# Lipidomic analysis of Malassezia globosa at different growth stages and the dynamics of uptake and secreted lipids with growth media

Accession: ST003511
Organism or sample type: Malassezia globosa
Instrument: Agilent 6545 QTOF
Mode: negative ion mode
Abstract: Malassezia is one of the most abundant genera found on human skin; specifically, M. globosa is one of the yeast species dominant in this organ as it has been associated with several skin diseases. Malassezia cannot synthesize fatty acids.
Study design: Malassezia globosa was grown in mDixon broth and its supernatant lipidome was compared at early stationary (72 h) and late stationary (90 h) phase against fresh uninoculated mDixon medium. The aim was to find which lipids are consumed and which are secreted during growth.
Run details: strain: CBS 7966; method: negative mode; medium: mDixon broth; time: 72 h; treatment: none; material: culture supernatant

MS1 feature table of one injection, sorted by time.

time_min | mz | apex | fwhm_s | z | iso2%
13.92 | 276.019 | 9.6e2 | 3 | - | -
13.94 | 186.956 | 9.1e2 | 3 | - | -
13.95 | 128.001 | 1.4e3 | 9 | - | -
13.95 | 170.833 | 1.6e3 | 18 | - | -
13.95 | 159.022 | 9.9e2 | 8 | - | -
13.96 | 219.011 | 9.5e2 | 5 | - | -
13.97 | 217.014 | 1.0e3 | 2 | - | -
13.98 | 116.927 | 1.2e3 | 2 | - | -
13.98 | 132.923 | 1.3e3 | 12 | - | -
14.01 | 190.019 | 1.4e3 | 5 | - | -
14.01 | 235.023 | 1.3e3 | 13 | - | -
14.01 | 104.021 | 9.9e2 | 6 | - | -
14.01 | 443.351 | 9.4e2 | 5 | - | -
14.02 | 156.018 | 1.1e3 | 2 | - | -
14.05 | 128.999 | 1.8e3 | 13 | - | -
14.06 | 156.014 | 1.3e3 | 10 | - | -
14.06 | 118.996 | 9.0e2 | 8 | - | -
14.06 | 155.018 | 1.1e3 | 1 | - | -
14.06 | 219.012 | 9.7e2 | 3 | - | -
14.07 | 532.319 | 1.1e3 | 31 | - | -
14.07 | 202.999 | 9.6e2 | 3 | - | -
14.09 | 142.924 | 1.4e3 | 3 | - | -
14.10 | 247.025 | 1.6e3 | 21 | - | -
14.11 | 245.029 | 1.2e3 | 5 | - | -
14.11 | 112.006 | 1.2e3 | 4 | - | -
14.13 | 311.170 | 2.1e3 | 8 | - | -
14.13 | 104.001 | 1.3e3 | 3 | - | -
14.14 | 217.013 | 9.5e2 | 6 | - | -
14.15 | 182.988 | 1.4e3 | 2 | - | -
14.15 | 175.873 | 9.9e2 | 21 | - | -
14.16 | 721.456 | 1.1e3 | 5 | - | -
14.16 | 129.021 | 2.3e3 | 2 | - | -
14.16 | 608.464 | 1.6e3 | 4 | - | -
14.16 | 326.188 | 9.8e2 | 2 | - | -
14.17 | 172.830 | 1.3e3 | 9 | - | -
14.17 | 262.039 | 9.0e2 | 7 | - | -
14.18 | 221.008 | 1.1e3 | 2 | - | -
14.19 | 174.024 | 1.8e3 | 3 | - | -
14.19 | 473.311 | 8.9e2 | 18 | - | -
14.21 | 116.929 | 1.3e3 | 5 | - | -
14.22 | 160.013 | 9.1e2 | 3 | - | -
14.23 | 245.028 | 1.2e3 | 3 | - | -
14.24 | 219.011 | 1.0e3 | 6 | - | -
14.25 | 129.002 | 1.3e3 | 3 | - | -
14.25 | 160.008 | 9.2e2 | 7 | - | -
14.27 | 459.318 | 8.9e2 | 5 | - | -
14.28 | 128.998 | 1.5e3 | 7 | - | -
14.28 | 146.012 | 1.5e3 | 7 | - | -
14.28 | 149.004 | 1.3e3 | 3 | - | -
14.28 | 206.014 | 1.3e3 | 2 | - | -
14.31 | 231.012 | 1.2e3 | 16 | - | -
14.34 | 249.021 | 1.9e3 | 10 | - | -
14.34 | 142.926 | 1.0e3 | 5 | - | -
14.36 | 103.002 | 2.0e3 | 6 | - | -
14.36 | 472.315 | 9.1e2 | 15 | - | -
14.37 | 202.999 | 1.1e3 | 16 | - | -
14.38 | 219.029 | 1.5e3 | 9 | - | -
14.38 | 149.005 | 1.3e3 | 3 | - | -
14.38 | 159.021 | 1.0e3 | 3 | - | -
14.39 | 168.836 | 1.4e3 | 5 | - | -
14.39 | 231.014 | 1.1e3 | 5 | - | -
14.39 | 247.061 | 1.3e3 | 8 | - | -
14.41 | 109.041 | 9.5e2 | 7 | - | -
14.42 | 805.987 | 9.2e2 | 6 | - | -
14.42 | 284.269 | 9.6e2 | 6 | - | -
14.42 | 339.327 | 9.3e2 | 3 | - | -
14.42 | 160.009 | 9.0e2 | 9 | - | -
14.43 | 417.323 | 1.5e3 | 9 | - | -
14.43 | 471.383 | 9.5e2 | 15 | - | -
14.44 | 104.997 | 2.3e3 | 2 | - | -
14.44 | 429.301 | 9.3e2 | 2 | - | -
14.44 | 462.315 | 9.2e2 | 3 | - | -
14.44 | 532.321 | 1.3e3 | 2 | - | -
14.45 | 459.315 | 1.0e3 | 11 | - | -
14.46 | 177.016 | 1.0e3 | 6 | - | -
14.48 | 112.007 | 1.3e3 | 4 | - | -
14.48 | 131.026 | 9.8e2 | 6 | - | -
14.49 | 246.065 | 1.1e3 | 3 | - | -
14.50 | 461.311 | 1.7e3 | 37 | - | -
14.51 | 162.007 | 9.2e2 | 6 | - | -
14.52 | 219.049 | 1.2e3 | 11 | - | -
14.54 | 503.323 | 9.3e2 | 4 | - | -
14.54 | 1078.248 | 9.0e2 | 6 | - | -
14.55 | 165.041 | 1.9e3 | 4 | - | -
14.55 | 1080.247 | 1.8e3 | 5 | 1 | 48
14.55 | 185.010 | 9.4e2 | 8 | - | -
14.56 | 1079.246 | 1.6e3 | 5 | - | -
14.56 | 239.060 | 1.5e3 | 4 | - | -
14.57 | 173.011 | 1.6e3 | 2 | - | -
14.57 | 206.014 | 1.1e3 | 18 | - | -
14.57 | 1167.264 | 1.1e3 | 6 | 1 | 85
14.58 | 105.017 | 1.5e3 | 3 | - | -
14.58 | 177.017 | 1.0e3 | 9 | - | -
14.59 | 176.020 | 1.0e3 | 10 | - | -
14.60 | 221.026 | 9.3e2 | 4 | - | -
14.60 | 185.010 | 9.0e2 | 5 | - | -
14.62 | 148.008 | 9.9e2 | 3 | - | -
14.62 | 145.048 | 1.1e3 | 1 | - | -
14.66 | 201.055 | 9.9e2 | 6 | - | -
14.66 | 1034.258 | 1.5e3 | 3 | 1 | -
